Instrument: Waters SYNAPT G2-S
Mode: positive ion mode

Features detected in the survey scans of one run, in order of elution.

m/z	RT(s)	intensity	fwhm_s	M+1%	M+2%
666.682	576	3.2e3	30	-	-
650.650	576	3.0e3	30	-	-
249.003	576	2.9e3	17	-	-
572.779	576	2.0e3	17	-	-
416.761	576	1.3e3	26	-	-
628.746	576	1.1e3	21	-	-
246.004	581	5.6e3	17	-	-
250.912	581	5.2e3	22	-	-
775.651	581	4.8e3	17	-	-
351.068	581	3.3e3	17	-	-
677.676	581	2.3e3	26	-	-
251.019	585	6.0e3	12	-	-
470.728	585	3.0e3	33	-	-
570.703	585	1.2e3	30	-	-
454.696	590	7.9e3	16	-	-
550.675	590	6.7e3	42	-	-
508.664	590	6.0e3	16	-	-
552.674	590	4.4e3	26	-	-
510.663	590	3.6e3	33	-	-
608.639	590	3.1e3	21	-	-
144.102	597	5.8e3	12	-	-
320.073	597	5.3e3	16	-	-
781.145	597	1.9e3	16	-	-
780.150	597	1.8e3	21	-	-
264.108	597	1.5e3	16	-	-
321.131	597	1.4e3	16	-	-
326.377	597	1.1e3	25	-	-
272.977	602	6.7e3	16	-	-
241.154	602	4.5e3	37	-	-
192.123	602	2.2e3	47	-	-
409.182	602	1.8e3	42	-	-
122.027	602	1.7e3	16	-	-
248.059	602	1.4e3	16	-	-
361.365	602	1.3e3	33	-	-
439.194	602	1.3e3	17	-	-
458.471	602	1.2e3	59	-	-
146.027	602	1.2e3	16	-	-
348.325	602	8.7e2	16	-	-
486.502	602	8.0e2	16	-	-
754.780	606	3.8e3	17	81	-
307.043	606	2.1e3	43	-	-
365.156	606	1.6e3	26	-	-
409.281	606	1.5e3	21	-	-
483.219	606	1.2e3	21	-	-
316.175	611	7.3e3	25	-	-
823.331	611	5.0e3	26	-	-
283.060	611	2.6e3	21	-	-
735.803	611	2.1e3	22	105	-
701.406	611	1.5e3	35	-	-
805.417	611	1.3e3	30	-	-
585.138	614	6.3e3	14	-	-
216.123	614	5.8e3	12	-	-
186.106	614	2.7e3	59	-	-
341.017	614	1.5e3	30	-	-
124.087	619	6.3e3	42	-	-
283.122	619	5.9e3	21	-	-
234.097	619	5.1e3	21	-	-
304.198	619	5.1e3	16	-	-
213.123	619	5.0e3	51	-	-
170.093	619	4.7e3	47	-	-
102.055	619	4.4e3	30	-	-
691.278	619	4.2e3	16	-	-
171.077	619	3.5e3	43	-	-
279.686	619	3.4e3	38	-	-
175.119	619	2.9e3	33	-	-
265.111	619	2.9e3	25	-	-
184.091	619	2.7e3	43	-	-
538.206	619	2.7e3	21	-	-
178.107	619	2.5e3	30	-	-
290.063	619	2.5e3	47	-	-
592.317	619	2.3e3	30	-	-
308.216	619	1.8e3	30	-	-
122.071	619	1.4e3	38	-	-
244.075	623	7.0e3	12	-	-
274.186	623	6.8e3	30	-	-
697.265	623	4.0e3	26	-	-
835.235	623	2.8e3	33	-	-
211.071	623	2.6e3	16	-	-
147.077	627	6.6e3	21	-	-
170.081	627	5.7e3	33	-	-
827.440	627	4.0e3	12	-	-
256.081	627	3.6e3	17	-	-
610.182	627	2.9e3	85	-	-
157.061	627	2.1e3	21	-	-
175.071	627	1.8e3	33	-	-
280.096	627	1.7e3	47	-	-
429.088	627	1.3e3	42	-	-
817.334	627	1.3e3	17	-	-
824.841	632	7.1e3	22	-	-
825.037	632	5.8e3	21	-	-
511.296	632	4.9e3	26	-	-
503.316	632	4.6e3	33	-	-
329.073	632	3.5e3	17	-	-
268.052	632	3.3e3	38	-	-
825.236	632	2.8e3	21	-	-
687.196	632	2.4e3	42	-	-
144.102	635	7.5e3	21	-	-
685.201	635	4.6e3	77	-	-
356.085	635	3.0e3	30	-	-
482.307	635	2.5e3	30	-	-
